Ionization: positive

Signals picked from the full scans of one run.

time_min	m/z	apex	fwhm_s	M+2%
0.64	158.962	6.6e1	3	-
0.70	111.014	3.1e2	5	-
0.70	640.840	2.3e2	3	-
0.70	638.842	2.0e2	3	-
0.70	639.842	1.7e2	3	-
0.70	671.789	1.6e2	3	-
0.70	184.960	1.5e2	3	-
0.70	268.941	1.5e2	4	-
0.70	128.024	1.3e2	5	-
0.70	414.867	1.1e2	3	-
0.70	385.895	8.0e1	2	-
0.71	110.005	7.8e2	3	-
0.71	182.961	3.9e2	4	-
0.71	112.010	2.9e2	4	-
0.71	213.912	2.9e2	3	-
0.71	200.970	2.7e2	3	-
0.71	254.936	2.5e2	4	-
0.71	225.984	1.6e2	4	-
0.71	641.838	1.6e2	4	-
0.71	382.909	1.5e2	3	-
0.71	413.864	1.5e2	3	-
0.71	114.994	1.4e2	4	-
0.71	670.785	1.4e2	3	-
0.71	151.039	1.4e2	4	-
0.71	384.907	1.3e2	3	-
0.71	183.963	1.3e2	4	-
0.71	112.973	1.0e2	4	-
0.71	299.889	1.0e2	4	-
0.71	231.921	1.0e2	4	-
0.71	214.914	9.7e1	3	-
0.71	256.935	6.3e1	3	-
0.72	223.984	4.8e2	4	-
0.72	140.964	2.8e2	5	-
0.77	510.753	1.8e2	3	-
0.77	294.835	1.4e2	4	-
0.77	696.628	1.3e2	3	-
0.77	678.661	1.1e2	4	-
0.77	762.613	9.4e1	4	-
0.77	1182.380	8.2e1	3	-
0.78	526.724	5.7e2	3	-
0.78	274.865	5.0e2	4	-
0.78	442.772	4.1e2	3	-
0.78	694.634	2.0e2	3	-
0.78	190.911	1.8e2	4	-
0.78	610.681	1.6e2	3	-
0.78	794.563	1.4e2	3	-
0.78	680.657	7.5e1	3	-
0.78	764.599	7.3e1	3	-
0.78	1284.301	7.2e1	2	-
0.78	1184.367	6.8e1	3	-
0.79	290.834	2.9e3	3	-
0.79	542.696	1.2e3	3	-
0.79	122.926	1.0e3	4	-
0.79	458.743	9.7e2	3	-
0.79	292.836	9.6e2	4	-
0.79	544.694	6.7e2	3	-
0.79	460.742	4.5e2	3	-
0.79	124.927	2.3e2	3	-
0.79	374.794	1.9e2	3	-
0.79	626.652	1.9e2	2	-
0.79	444.769	1.8e2	3	-
0.79	358.821	1.5e2	2	-
0.79	878.509	1.5e2	2	-
0.79	780.578	1.5e2	3	-
0.79	864.534	1.4e2	3	-
0.79	1030.442	1.4e2	3	100
0.79	628.648	1.3e2	3	-
0.79	612.672	1.2e2	3	-
0.79	880.509	1.1e2	3	-
0.79	950.471	8.5e1	2	-
0.79	702.591	8.3e1	3	-
0.79	1118.382	8.2e1	2	-
0.79	1052.392	7.6e1	3	-
0.79	512.751	7.2e1	3	-
0.79	530.720	6.7e1	3	-
0.79	448.731	6.6e1	4	-
0.79	1166.355	6.3e1	4	-
0.80	206.877	1.7e3	3	-
0.80	208.882	5.8e2	3	-
0.80	532.684	1.0e2	2	-
0.80	214.841	6.8e1	3	-
0.81	212.845	3.7e2	4	-
0.82	222.026	3.0e2	3	-
0.82	171.017	2.2e2	2	-
0.82	105.116	1.2e2	2	-
0.82	175.120	1.1e2	2	-
0.83	147.078	2.4e2	4	-
0.83	174.893	1.6e2	4	-
0.84	258.103	2.1e2	3	-
0.84	305.123	1.8e2	3	-
0.85	130.051	4.3e2	4	-
0.85	102.060	1.3e2	3	-
0.85	104.075	1.3e2	2	-
0.86	215.017	9.9e1	3	-
0.88	219.023	1.3e2	6	-
0.90	455.090	4.0e2	3	-
0.90	381.062	1.8e2	3	-
0.90	138.056	3.6e2	3	-
0.91	293.052	5.2e2	2	-
0.92	263.007	5.6e2	8	-
0.92	116.073	3.7e2	2	-
0.92	247.038	1.3e2	7	-
0.93	490.153	2.2e2	4	-
0.94	543.098	9.6e2	2	15
0.94	383.060	6.0e2	5	-
0.94	365.087	5.2e2	4	-
0.94	335.050	3.8e2	2	-
0.94	343.111	2.6e2	2	-
0.94	705.133	2.5e2	2	-
0.94	527.122	1.2e2	2	-
0.94	361.120	1.1e2	2	-
0.94	1047.221	8.5e1	3	-
0.94	366.095	8.3e1	6	-
0.94	883.186	7.6e1	2	-
0.94	279.040	6.6e1	4	-
0.95	276.111	3.4e2	3	-
0.95	127.043	2.9e2	4	-
0.95	145.052	1.7e2	4	-
0.95	685.195	1.3e2	2	-
0.95	712.145	1.1e2	3	-
0.95	123.060	1.1e2	2	-
0.95	325.025	9.1e1	2	-
0.95	476.138	9.0e1	4	-
0.95	261.032	7.5e1	5	-
0.96	348.053	8.0e2	2	-
0.96	723.143	2.6e2	4	-
0.96	738.102	1.8e2	4	-
0.96	484.091	1.2e2	3	-
0.96	163.060	1.1e2	4	-
0.96	576.062	1.1e2	4	-
0.96	707.163	1.0e2	3	-
0.96	514.099	9.4e1	3	-
0.96	396.017	9.7e1	8	-
1.00	516.978	7.0e1	4	-
1.01	118.090	8.5e1	6	-
1.12	277.961	8.5e1	4	-
1.29	118.091	1.4e2	4	-
1.30	348.052	9.1e2	3	-
1.30	484.089	1.1e2	2	-
1.30	277.023	8.3e1	4	-
1.42	133.035	8.2e1	5	-
1.43	150.060	1.2e2	5	-
1.47	462.958	9.4e1	3	-
1.48	169.012	2.2e2	3	-
1.48	227.013	7.6e1	4	-
1.48	113.028	7.2e1	3	-
1.48	141.019	6.8e1	2	-
1.48	143.037	6.5e1	3	-
1.49	337.074	2.1e2	3	-
1.49	409.003	9.3e1	5	-
1.50	393.965	2.3e2	4	-
1.50	438.958	2.2e2	3	-
1.50	437.949	2.1e2	4	-
1.50	129.022	1.9e2	4	-
1.50	322.073	8.1e1	6	-
1.50	157.014	7.8e1	3	-
1.51	139.006	2.0e2	4	-
1.51	229.153	6.7e1	6	-
1.67	123.047	2.6e2	8	-
1.67	165.054	2.5e2	9	-
1.75	141.963	7.1e1	20	-
1.81	322.074	1.4e2	6	-
1.84	332.121	2.0e2	3	-
1.88	182.078	5.1e2	3	-
1.88	123.048	7.8e1	3	-
1.89	165.055	3.5e2	3	-
1.89	307.068	3.0e2	4	-
1.89	613.116	2.2e2	3	-
1.89	136.078	2.1e2	3	-
1.89	407.978	1.1e2	3	-
1.89	484.085	9.4e1	4	-
1.89	308.073	9.3e1	4	-
1.89	101.028	1.5e2	3	-
1.89	346.040	9.5e1	4	-
1.96	348.057	1.8e2	3	-
1.97	132.103	3.9e2	3	1
1.99	269.101	2.6e2	4	-
1.99	136.064	2.0e2	3	-
2.05	132.101	5.3e2	3	-
2.05	152.061	9.5e1	3	-
2.11	346.099	1.2e2	3	-
2.16	229.149	8.5e1	4	-
2.27	158.964	8.5e1	25	-
2.55	120.081	5.8e2	4	-
2.55	167.091	1.5e2	3	-
2.55	121.088	9.5e1	3	-
2.73	219.131	9.3e1	2	-
2.85	219.046	1.2e2	3	-
2.85	203.134	6.7e1	3	-
2.93	474.146	3.0e2	3	-
2.98	158.963	8.7e1	63	-
3.05	501.098	7.5e1	2	-
3.15	448.169	3.6e2	3	-
3.20	205.095	2.0e2	3	-
3.20	188.068	4.3e2	4	-
3.20	189.075	6.5e1	3	-
3.26	561.201	7.4e1	3	-
3.27	561.211	6.7e1	3	-
3.35	231.166	1.2e2	2	-
3.60	582.116	1.8e3	3	7
3.60	580.112	1.3e2	4	-
3.61	581.105	4.8e3	4	-
3.61	1161.201	1.7e2	3	-
3.61	613.097	1.0e2	4	-
3.61	563.098	9.5e1	4	-
3.61	603.090	6.5e1	2	27
3.64	438.171	7.2e1	3	-
3.70	158.963	8.6e1	19	-
3.76	408.160	8.3e1	3	-
3.79	595.123	1.2e2	3	28
3.81	582.116	1.7e3	4	-
3.81	580.108	1.1e2	7	-
3.81	158.965	8.4e1	7	-
3.85	408.161	1.1e2	3	-
3.86	581.106	4.5e3	7	-
3.86	583.118	4.7e2	3	-
3.86	613.102	1.2e2	7	-
3.86	563.102	1.0e2	4	-
3.86	245.183	8.9e1	3	-
3.89	565.111	4.5e3	3	-
3.89	566.121	1.7e3	3	-
3.89	547.107	1.4e2	3	-
3.92	612.124	2.8e3	3	-
3.92	1221.215	9.9e1	3	-
3.92	1275.125	8.8e1	3	-
3.92	609.099	8.1e1	3	-
3.93	449.085	2.0e2	4	-
3.93	610.109	1.8e2	3	-
3.93	664.033	1.5e2	3	-
3.93	643.109	1.4e2	4	7
3.93	665.034	1.2e2	4	-
3.93	633.100	7.9e1	4	-
3.99	158.963	7.8e1	18	-
4.00	595.129	2.8e2	3	-
4.01	337.038	9.2e2	5	-
4.01	338.046	2.1e2	5	-
4.06	565.114	3.4e3	3	10
4.06	245.182	1.0e2	3	-
4.06	547.108	8.5e1	2	-
4.08	340.059	4.6e2	3	-
4.08	727.157	8.5e1	4	-
4.09	729.995	9.2e1	3	-
4.09	437.968	8.3e1	3	-
4.11	611.127	1.2e2	6	-
4.12	449.079	1.6e3	4	-
4.15	618.025	7.0e1	3	-
4.16	566.122	2.1e3	4	-
4.17	547.113	2.0e2	5	-
4.17	587.098	8.5e1	4	-
4.19	158.964	9.1e1	13	-
4.24	236.179	2.5e2	4	-
4.26	235.166	1.1e3	2	-
4.28	1242.138	9.8e1	3	-
4.28	617.106	9.3e1	4	-
4.29	596.130	2.8e3	3	7
4.29	433.090	2.5e2	3	-
4.29	648.036	1.9e2	3	-
4.29	649.043	1.6e2	4	-
4.33	338.075	9.7e1	5	-
4.34	480.194	4.2e2	3	-
4.38	179.073	8.8e1	4	-
4.39	757.143	3.6e3	3	11
4.39	565.118	1.5e2	3	-
4.40	760.159	1.1e2	3	-
4.41	787.150	5.2e3	3	12
4.41	482.213	3.3e2	4	-
4.41	463.102	1.3e2	3	-
4.42	626.139	2.9e3	3	-
4.42	678.042	1.3e2	3	-
4.42	647.115	9.1e1	3	-
4.43	679.045	1.1e2	4	-
4.46	480.196	3.6e2	3	-
4.51	483.211	7.9e1	4	-
4.52	683.099	4.6e2	3	9
4.56	433.091	2.9e2	3	-
4.59	787.148	6.4e1	2	-
4.63	339.058	1.4e2	3	-
4.65	503.163	3.6e2	3	-
4.65	520.161	9.2e1	4	-
4.66	593.110	8.9e1	3	-
4.66	758.144	8.3e1	4	-
4.66	538.197	7.2e1	5	-
4.68	787.149	1.2e2	3	-
4.68	147.045	1.7e2	3	-
4.72	463.100	2.9e2	3	-
4.74	449.084	2.5e2	3	-
4.74	158.964	1.1e2	23	-
4.77	321.048	8.1e1	3	-
4.84	147.048	7.5e1	4	-
4.85	801.159	7.6e3	3	11
4.85	855.068	6.9e1	3	-
4.85	854.067	6.8e1	4	-
4.86	741.147	2.2e3	3	12
4.86	177.056	6.4e1	5	-
4.87	331.067	5.1e2	3	-
4.87	493.105	4.9e2	3	-
4.87	774.171	2.6e2	3	-
4.87	494.106	1.3e2	4	-
4.87	332.074	1.0e2	4	-
4.87	775.165	7.8e1	4	-
4.88	771.150	7.9e3	4	13
4.89	793.148	7.6e1	5	-
4.90	385.110	9.9e1	4	-
4.91	655.142	2.6e2	3	-
4.95	515.125	2.5e2	3	-
5.03	639.149	8.0e2	3	10
5.06	609.143	6.7e1	4	-
5.10	577.119	3.8e2	4	8
5.12	625.137	2.9e2	4	-
5.12	741.153	2.5e2	3	-
5.12	317.016	1.4e2	5	-
5.15	801.167	1.1e2	2	-
5.16	771.156	2.6e2	4	13
5.19	158.964	1.0e2	13	-
5.23	353.071	2.4e2	7	-
5.25	860.122	1.5e2	4	-
5.26	859.129	3.3e2	3	13
5.29	493.094	3.6e3	3	-
5.29	985.185	6.2e2	3	19
5.29	1038.089	1.0e2	3	-
5.29	588.043	8.9e1	4	-
5.29	331.067	7.5e1	4	-
5.30	495.113	3.7e2	4	-
5.30	492.096	7.8e1	3	-
5.32	214.177	1.1e2	3	-
5.33	463.098	2.9e2	3	-
5.33	464.096	6.7e1	4	-
5.35	158.962	1.2e2	6	-
5.50	831.160	2.4e2	4	-
5.52	493.107	3.5e2	4	-
5.52	494.102	9.2e1	6	-
5.52	745.152	6.7e1	4	-
5.53	719.167	8.6e2	3	11
5.53	689.158	4.9e2	4	-
5.53	754.205	1.5e2	3	-
5.54	759.164	9.8e1	3	-
5.61	130.971	7.3e1	35	-
5.63	659.149	1.1e2	4	-
5.67	801.163	2.0e2	3	-
5.72	689.162	5.1e2	3	11
5.78	411.016	2.9e2	4	10
5.78	411.021	3.0e2	4	10
5.83	558.128	7.3e1	4	-
5.83	557.132	2.5e2	3	-
6.39	796.208	2.5e2	4	-
6.39	801.164	1.8e2	4	30
6.39	873.114	8.9e1	4	-
6.40	761.172	1.1e3	4	14
6.41	557.129	5.4e2	4	8
6.41	824.232	1.1e2	4	-
6.60	158.963	1.3e2	89	-
6.93	130.972	6.6e1	7	-
7.07	331.067	3.6e2	5	-
7.12	527.120	1.6e2	4	-
7.15	293.202	2.3e2	5	-
7.15	711.320	8.0e1	5	-
7.15	275.190	3.6e2	6	-
7.15	195.137	9.9e1	5	-
7.16	351.198	2.2e2	5	-
7.17	710.321	1.1e2	5	-
7.17	383.139	6.9e1	5	-
7.18	364.118	1.3e2	5	-
7.18	195.134	9.6e1	5	-
7.29	130.970	7.5e1	47	-
7.31	527.124	9.0e1	5	-
7.31	113.969	7.2e1	194	-
7.43	158.963	1.4e2	93	-
7.52	113.970	6.7e1	21	-
7.57	295.217	2.0e2	6	-
7.57	353.215	1.8e2	6	-
7.57	715.351	6.7e1	5	-
7.58	195.137	1.4e2	7	-
7.59	277.207	1.3e2	6	-
7.61	714.350	8.6e1	5	-
7.68	161.133	1.9e2	6	-
7.68	482.206	1.0e2	4	-
7.69	179.142	2.4e2	7	-
7.69	269.074	8.7e1	7	64
7.71	197.155	6.6e1	4	-
7.86	130.970	6.8e1	6	-
7.92	638.195	9.2e1	8	-
7.92	550.277	8.8e1	8	-
7.96	301.243	7.5e1	6	-
7.97	549.272	2.5e2	7	-
7.97	567.283	1.3e2	8	10
8.03	130.971	6.5e1	41	-
8.24	113.970	6.9e1	8	-
8.32	228.197	6.7e1	3	-
8.37	113.969	6.7e1	66	-
8.50	158.963	1.3e2	55	-
9.07	387.161	7.0e2	9	-
9.09	404.188	7.6e1	5	-
9.10	409.142	1.8e2	9	-
9.10	105.075	9.7e1	9	-
9.11	388.166	1.8e2	9	-
9.11	418.205	1.3e2	11	-
9.14	432.216	2.8e2	12	-
9.41	158.963	1.1e2	33	-
10.07	158.964	9.8e1	33	-
10.27	699.310	1.4e2	12	-
